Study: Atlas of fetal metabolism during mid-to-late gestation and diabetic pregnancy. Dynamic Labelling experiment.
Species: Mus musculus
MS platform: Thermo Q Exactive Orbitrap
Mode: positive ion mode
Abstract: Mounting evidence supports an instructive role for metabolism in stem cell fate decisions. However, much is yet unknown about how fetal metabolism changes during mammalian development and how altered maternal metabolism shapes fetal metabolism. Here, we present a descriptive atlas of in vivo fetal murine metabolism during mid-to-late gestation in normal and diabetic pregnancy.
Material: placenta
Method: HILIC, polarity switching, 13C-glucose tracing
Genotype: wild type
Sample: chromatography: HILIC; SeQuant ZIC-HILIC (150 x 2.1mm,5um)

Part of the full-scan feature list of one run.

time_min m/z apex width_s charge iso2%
7.73 113.0710 6.3e4 20 - -
7.73 276.1181 4.4e4 19 1 -
7.73 212.1041 2.9e4 50 - -
7.73 205.0815 2.2e4 19 - -
7.73 140.0105 1.6e4 37 - -
7.73 162.0863 1.6e4 13 - -
7.73 195.0025 1.4e4 16 - -
7.73 241.0306 1.2e4 19 - -
7.73 248.9319 1.2e4 13 - -
7.73 177.1000 9.0e3 13 - -
7.73 133.0970 8.9e3 13 - -
7.73 232.9582 8.5e3 16 - -
7.78 205.9993 4.3e4 16 - -
7.78 282.8387 3.7e4 92 - -
7.78 115.0867 2.3e4 16 - -
7.78 114.0550 1.9e4 26 - -
7.78 198.0842 1.7e4 16 - -
7.78 170.0391 1.4e4 13 - -
7.78 176.0661 1.1e4 20 - -
7.78 243.9549 1.0e4 13 - -
7.78 255.0639 1.0e4 23 - -
7.78 856.4508 8.3e3 16 - -
7.78 130.0974 8.0e3 13 - -
7.78 141.0656 6.4e3 13 - -
7.78 149.0596 5.4e3 30 - -
7.84 560.0771 4.1e4 17 - -
7.84 527.0689 4.1e4 17 - -
7.84 203.1133 3.9e4 17 - -
7.84 175.1076 3.5e4 16 - -
7.84 511.0951 2.9e4 20 - -
7.84 191.0659 2.4e4 20 - -
7.84 338.8050 2.3e4 23 - -
7.84 245.0604 1.9e4 13 - -
7.84 264.0389 1.9e4 13 - -
7.84 116.1435 1.9e4 20 - -
7.84 378.0701 1.6e4 13 - -
7.84 135.0221 1.5e4 13 - -
7.84 146.9253 1.4e4 45 - -
7.84 308.0632 1.1e4 13 - -
7.84 549.0504 1.1e4 13 - -
7.84 404.7763 1.1e4 16 - -
7.84 145.0605 1.0e4 17 - -
7.84 284.8367 9.5e3 30 - -
7.84 108.0810 5.1e3 30 - -
7.89 278.1240 5.0e4 20 1 -
7.89 218.1495 3.3e4 20 - -
7.89 266.8648 2.1e4 20 - -
7.89 362.9978 1.9e4 14 - -
7.89 282.1174 1.9e4 17 - -
7.89 322.8311 1.6e4 20 - -
7.89 134.0810 1.5e4 20 - -
7.89 73.0402 1.4e4 13 - -
7.89 260.0522 8.6e3 14 - -
7.89 431.0713 7.7e3 13 - -
7.95 119.0582 7.5e4 17 - -
7.95 249.9984 7.3e4 21 - -
7.95 97.0288 4.1e4 24 - -
7.95 100.0508 2.6e4 17 - -
7.95 284.0522 2.4e4 17 - -
7.95 189.0978 2.4e4 14 - -
7.95 156.0167 2.1e4 14 - -
7.95 269.0762 1.4e4 14 - -
7.95 213.0152 1.1e4 27 - -
7.95 546.2009 9.8e3 50 - -
7.95 298.0700 8.3e3 17 - -
7.95 297.0670 8.2e3 17 - -
7.95 533.0770 7.8e3 14 - -
7.95 306.8572 7.5e3 17 - -
8.00 216.0139 7.4e4 20 - -
8.00 457.1671 6.6e4 17 1 -
8.00 246.1555 4.9e4 21 - -
8.00 231.9877 4.8e4 21 - -
8.00 229.0874 4.5e4 17 - -
8.00 152.0218 3.9e4 17 - -
8.00 136.0480 2.6e4 17 - -
8.00 234.0245 2.6e4 20 - -
8.00 253.9699 2.3e4 14 - -
8.00 194.0321 1.8e4 17 - -
8.00 246.0790 1.2e4 27 - -
8.00 213.0397 1.2e4 17 - -
8.00 195.0163 1.1e4 14 - -
8.00 184.9196 6.1e3 23 - -
8.06 112.0507 7.9e4 33 - -
8.06 646.0427 6.5e4 17 1 -
8.06 630.0689 6.5e4 20 1 13
8.06 405.0082 4.0e4 20 - -
8.06 168.0652 2.8e4 20 - -
8.06 668.0245 2.6e4 14 - -
8.06 112.1170 2.0e4 47 - -
8.06 614.1070 1.7e4 17 - -
8.06 235.0917 1.6e4 20 - -
8.06 250.0397 1.5e4 27 - -
8.06 210.1067 1.4e4 17 - -
8.06 126.0550 1.3e4 27 - -
8.06 123.0440 1.2e4 14 - -
8.06 85.0288 1.0e4 27 - -
8.06 613.1033 1.0e4 14 - -
8.06 257.0414 8.5e3 14 - -
8.06 426.9896 7.9e3 14 - -
8.06 306.0476 6.7e3 14 - -
8.06 109.0286 6.4e3 17 - -
8.06 110.0966 5.8e3 39 - -
8.06 572.0648 5.2e3 20 - -
8.12 164.0736 5.8e4 17 - -
8.12 223.9455 4.6e4 20 - -
8.12 144.0653 4.3e4 20 - -
8.12 284.1711 3.6e4 17 - -
8.12 584.1571 3.2e4 24 1 -
8.12 239.9194 3.0e4 13 - -
8.12 172.0714 3.0e4 17 - -
8.12 112.1162 2.1e4 139 - -
8.12 239.0311 2.0e4 17 - -
8.12 637.1344 1.5e4 17 - -
8.12 163.0602 1.4e4 33 - -
8.12 263.9381 1.3e4 13 - -
8.12 248.1596 1.3e4 20 - -
8.12 652.0499 1.1e4 14 - -
8.12 187.0791 9.9e3 14 - -
8.12 111.0442 7.3e3 128 - -
8.12 351.1304 5.9e3 30 - -
8.18 365.1044 5.9e4 20 - -
8.18 217.9376 4.8e4 20 - -
8.18 325.1119 4.8e4 30 - -
8.18 749.1054 3.9e4 13 - -
8.18 276.1658 3.6e4 17 - -
8.18 112.1158 2.5e4 107 - -
8.18 182.0574 2.0e4 13 - -
8.18 145.0493 1.9e4 30 - -
8.18 141.1132 1.9e4 229 - -
8.18 140.9113 1.7e4 20 - -
8.18 217.0811 1.5e4 17 - -
8.18 156.8852 1.4e4 20 - -
8.18 277.0942 1.4e4 62 - -
8.18 771.0871 1.3e4 13 - -
8.18 207.0968 1.2e4 14 - -
8.18 221.0765 1.1e4 20 - -
8.18 180.0870 9.5e3 30 - -
8.18 342.1383 8.9e3 24 - -
8.18 139.0500 8.4e3 311 - -
8.18 272.0878 7.5e3 13 - -
8.18 184.0841 7.5e3 27 - -
8.18 790.6455 6.8e3 34 - -
8.23 298.0960 5.8e4 16 - -
8.23 130.1589 5.7e4 27 - -
8.23 465.9912 3.5e4 16 - -
8.23 342.9823 3.4e4 20 - -
8.23 402.1535 3.3e4 16 - -
8.23 321.0004 3.1e4 16 - -
8.23 207.9718 2.9e4 23 - -
8.23 364.9641 2.7e4 16 - -
8.23 142.0308 2.0e4 16 - -
8.23 181.9800 1.9e4 20 - -
8.23 231.0261 1.7e4 20 - -
8.23 568.1830 1.5e4 27 - -
8.23 146.1649 1.4e4 65 - -
8.23 306.0576 1.3e4 13 - -
8.23 143.0233 1.3e4 16 - -
8.23 878.8500 1.2e4 30 - -
8.23 487.9726 1.1e4 13 - -
8.23 732.1231 1.0e4 23 - -
8.23 264.0893 1.0e4 27 - -
8.23 471.9991 9.5e3 16 - -
8.23 212.1141 9.2e3 40 - -
8.23 167.9795 8.8e3 16 - -
8.23 212.0594 7.1e3 44 - -
8.28 327.0082 7.5e4 20 - -
8.28 569.0540 7.1e4 16 - -
8.28 353.1131 5.6e4 20 - -
8.28 424.0631 4.9e4 13 - -
8.28 205.0347 4.8e4 20 - -
8.28 446.0450 4.1e4 13 - -
8.28 148.0714 4.0e4 16 - -
8.28 161.9924 3.5e4 20 - -
8.28 223.0740 3.4e4 13 - -
8.28 732.3757 3.1e4 34 - -
8.28 348.9902 2.9e4 20 - -
8.28 468.0271 2.8e4 16 - -
8.28 124.9375 2.6e4 57 - -
8.28 431.0455 2.5e4 20 - -
8.28 290.1452 2.4e4 13 - -
8.28 591.0364 2.3e4 13 - -
8.28 230.1860 2.1e4 16 - -
8.28 261.0475 2.0e4 13 - -
8.28 245.0737 1.8e4 16 - -
8.28 798.6801 1.6e4 17 - -
8.28 710.0722 1.6e4 13 - -
8.28 799.2271 1.5e4 27 - -
8.28 375.0951 1.5e4 20 - -
8.28 212.0783 1.4e4 108 - -
8.28 490.0084 1.4e4 13 - -
8.28 262.1025 1.2e4 24 - -
8.28 423.1816 1.1e4 16 - -
8.28 258.2786 6.3e3 20 - -
8.28 169.1220 6.0e3 37 - -
8.28 166.1072 5.8e3 95 - -
8.28 81.0703 5.2e3 47 - -
8.28 158.1649 4.8e3 30 - -
8.34 335.0727 6.8e4 20 - -
8.34 212.1052 6.5e4 47 - -
8.34 262.1388 3.2e4 13 - -
8.34 275.1705 3.0e4 13 - -
8.34 732.2914 2.7e4 20 3 -
8.34 798.9548 2.7e4 34 - -
8.34 422.2232 2.5e4 13 - -
8.34 304.1606 2.5e4 30 - -
8.34 268.1021 2.1e4 20 - -
8.34 393.1183 1.9e4 37 - -
8.34 639.1227 1.8e4 20 - -
8.34 810.5973 1.6e4 27 - -
8.34 397.1473 1.2e4 13 - -
8.34 732.7093 1.1e4 37 - -
8.34 303.1765 1.0e4 27 - -
8.34 83.0860 1.0e4 97 - -
8.34 420.1616 9.7e3 20 - -
8.34 613.0173 7.6e3 13 - -
8.34 878.4463 5.7e3 20 2 -
8.34 976.6089 5.1e3 17 - -
8.34 143.0813 4.9e3 33 - -
8.39 175.0823 7.9e4 13 - -
8.39 798.8632 2.8e4 27 - -
8.39 799.0461 2.3e4 30 - -
8.39 253.0078 2.2e4 23 - -
8.39 732.4573 2.2e4 37 - -
8.39 878.6483 1.9e4 20 - -
8.39 810.5041 1.8e4 30 - -
8.39 321.9220 1.8e4 20 - -
8.39 732.2071 1.2e4 27 3 -
8.39 357.0547 9.9e3 13 - -
8.39 212.0740 7.0e3 61 - -
8.39 371.1860 5.3e3 20 - -
8.39 124.0757 3.8e3 20 - -
8.45 349.0534 3.6e4 17 1 14
8.45 305.9482 3.2e4 27 - -
8.45 147.1126 2.8e4 17 - -
8.45 799.1383 2.1e4 27 - -
8.45 798.7727 2.1e4 27 - -
8.45 878.5480 1.3e4 17 - -
8.45 314.1101 9.5e3 13 - -
8.45 743.0443 8.7e3 17 - -
8.45 337.1522 8.6e3 20 - -
8.45 441.8803 6.1e3 13 - -
8.45 299.9404 5.2e3 13 - -
8.51 158.9218 3.1e4 30 - -
8.51 308.0901 3.0e4 34 - -
8.51 372.1891 2.9e4 30 - -
8.51 152.0704 2.8e4 24 - -
8.51 283.9664 2.7e4 20 - -
8.51 234.1440 2.5e4 30 - -
8.51 158.1537 2.5e4 78 - -
8.51 191.0659 2.4e4 17 - -
8.51 748.2953 2.3e4 17 - -
8.51 298.1364 2.1e4 17 - -
8.51 134.0446 1.5e4 20 - -
8.51 810.6882 1.3e4 27 - -
8.51 403.9247 1.1e4 17 - -
8.51 425.9067 1.1e4 20 - -
8.51 743.2146 1.1e4 20 - -
8.51 287.0629 8.1e3 14 - -
8.51 976.2778 6.7e3 20 - -
8.51 198.0758 6.4e3 17 - -
8.51 260.8695 4.8e3 17 - -
8.51 124.1120 4.0e3 51 - -
8.56 338.0752 7.2e4 14 - -
8.56 262.9061 6.9e4 30 - -
8.56 562.1530 5.5e4 17 1 -
8.56 382.8644 2.6e4 24 - -
8.56 278.8800 2.4e4 24 - -
8.56 377.1444 2.3e4 30 - -
8.56 110.0602 1.6e4 24 - -
8.56 112.0387 1.6e4 20 - -
8.56 219.1336 1.4e4 24 - -
8.56 398.8383 1.3e4 17 - -
8.56 482.1963 1.2e4 13 - -
8.56 743.1297 1.1e4 33 - -
8.56 380.8567 1.1e4 17 - -
8.56 176.9613 1.1e4 27 - -
8.56 244.8954 1.1e4 30 - -
8.56 240.9245 1.0e4 17 - -
8.56 99.0443 6.4e3 68 - -
8.56 196.8777 5.7e3 27 - -
8.56 213.0476 5.6e3 14 - -
8.62 447.0661 5.5e4 17 - -
8.62 109.0286 5.2e4 24 - -
8.62 233.1489 3.1e4 13 - -
8.62 346.0398 2.9e4 20 - -
8.62 289.1610 1.6e4 17 - -
8.62 293.0833 1.5e4 13 - -
8.62 110.0320 1.4e4 17 - -
8.62 286.0281 1.3e4 20 - -
8.62 315.0788 1.3e4 24 - -
8.62 810.4133 1.2e4 34 - -
8.62 115.0485 1.0e4 17 - -
8.62 207.0048 8.5e3 13 - -
8.62 111.0353 8.4e3 13 - -
8.62 231.0106 7.9e3 30 - -
8.62 183.9743 5.0e3 33 - -
8.62 473.9931 4.4e3 34 - -
8.62 84.0812 4.3e3 24 - -
8.62 127.0501 3.9e3 27 - -
8.68 283.0180 4.7e4 24 1 16
8.68 204.1339 4.0e4 20 - -
8.68 178.9923 2.8e4 14 - -
8.68 180.9036 2.5e4 82 - -
8.68 112.1081 1.9e4 98 - -
8.68 354.0348 1.2e4 61 - -
8.68 559.1561 8.5e3 30 - -
8.68 810.8692 8.0e3 30 - -
8.68 162.0758 7.4e3 129 - -
8.68 289.0381 6.4e3 17 - -
8.68 322.8726 4.4e3 17 - -
8.68 536.1635 4.4e3 58 - -
8.73 631.1474 5.0e4 13 1 -
8.73 290.1449 2.8e4 13 - -
8.73 522.0708 2.3e4 17 - -
8.73 653.1289 1.5e4 13 - -
8.73 246.0360 1.3e4 23 - -
8.73 140.9944 9.4e3 13 - -
8.73 300.8907 9.2e3 34 - -
8.73 230.2470 8.8e3 575 - -
8.73 285.1201 8.6e3 27 - -
8.73 675.1109 7.9e3 13 - -
8.73 256.0742 7.5e3 17 - -
8.73 314.0318 7.4e3 16 - -
8.73 249.0459 7.3e3 20 - -
8.73 406.2016 5.5e3 65 - -
8.73 181.1220 5.3e3 30 - -
8.79 244.0785 5.7e4 16 - -
8.79 219.0048 4.5e4 20 - -
8.79 219.0261 3.1e4 16 - -
8.79 261.1203 2.4e4 34 - -
8.79 528.0787 1.9e4 17 - -
8.79 144.9928 1.7e4 75 - -
8.79 220.0080 1.7e4 16 - -
8.79 237.0150 1.5e4 16 - -
8.79 221.0114 1.2e4 13 - -
8.79 222.0150 1.1e4 16 - -
8.79 116.1434 1.0e4 23 - -
8.79 550.0607 9.1e3 13 - -
8.79 319.1604 7.6e3 20 - -
8.79 139.0387 6.7e3 13 - -
8.79 300.8618 6.0e3 44 - -
8.79 137.1323 5.1e3 78 - -
8.79 402.1537 3.6e3 16 - -
8.84 262.1502 3.6e4 17 - -
8.84 145.0493 2.2e4 40 - -
8.84 265.0075 2.2e4 17 - -
8.84 273.0360 2.0e4 20 1 -
8.84 181.0080 1.9e4 23 - -
8.84 313.0285 1.5e4 20 - -
8.84 252.9921 1.3e4 23 - -
8.84 647.1149 1.2e4 23 - -
8.84 122.0811 1.2e4 906 - -
8.84 216.0657 1.2e4 72 - -
8.84 274.9744 1.0e4 17 - -
8.84 163.0597 7.9e3 27 - -
8.84 708.2534 7.8e3 34 - -
8.84 505.1748 7.7e3 20 - -
8.90 291.1290 7.9e4 17 - -
8.90 144.9819 4.2e4 236 - -
8.90 487.1642 3.1e4 27 - -
8.90 292.1325 2.7e4 13 - -
8.90 730.2349 2.2e4 30 1 -
8.90 260.0523 1.5e4 17 - -
8.90 85.0288 1.5e4 30 - -
8.90 293.1356 1.4e4 13 - -
8.90 303.0466 8.1e3 27 - -
8.90 125.0596 4.5e3 58 - -
8.95 97.0287 3.2e4 13 - -
8.95 543.1304 3.1e4 23 - -
8.95 738.2433 2.2e4 17 - -
8.95 198.0273 2.2e4 17 - -
8.95 286.9895 1.8e4 13 - -
8.95 201.0982 9.2e3 14 - -
8.95 329.1557 6.6e3 13 - -
8.95 171.0050 6.5e3 17 - -
8.95 121.9661 6.4e3 261 - -
8.95 549.1381 5.6e3 13 - -
8.95 113.0962 4.4e3 55 - -
9.01 584.0871 7.5e4 21 1 22
9.01 589.0426 6.0e4 17 1 19
9.01 422.0346 5.7e4 17 - -
9.01 611.0240 3.5e4 21 1 21
9.01 298.0517 2.4e4 17 - -
9.01 261.1547 1.9e4 14 - -
9.01 587.0971 1.9e4 14 - -
9.01 199.0320 1.5e4 14 - -
9.01 567.0601 1.5e4 14 - -
9.01 590.1070 1.3e4 17 - -
9.01 592.0525 1.2e4 14 - -
9.01 633.0053 1.2e4 17 - -
9.01 292.9813 1.1e4 14 - -
9.01 202.8853 9.8e3 72 - -
9.01 307.0318 9.5e3 14 - -
9.01 617.0444 7.0e3 14 - -
9.01 614.0340 6.8e3 14 - -
9.01 988.5098 5.3e3 17 - -
9.01 184.9195 4.6e3 17 - -
9.07 205.1181 5.9e4 17 - -
9.07 209.0684 4.3e4 62 - -
9.07 617.9467 4.0e4 17 - -
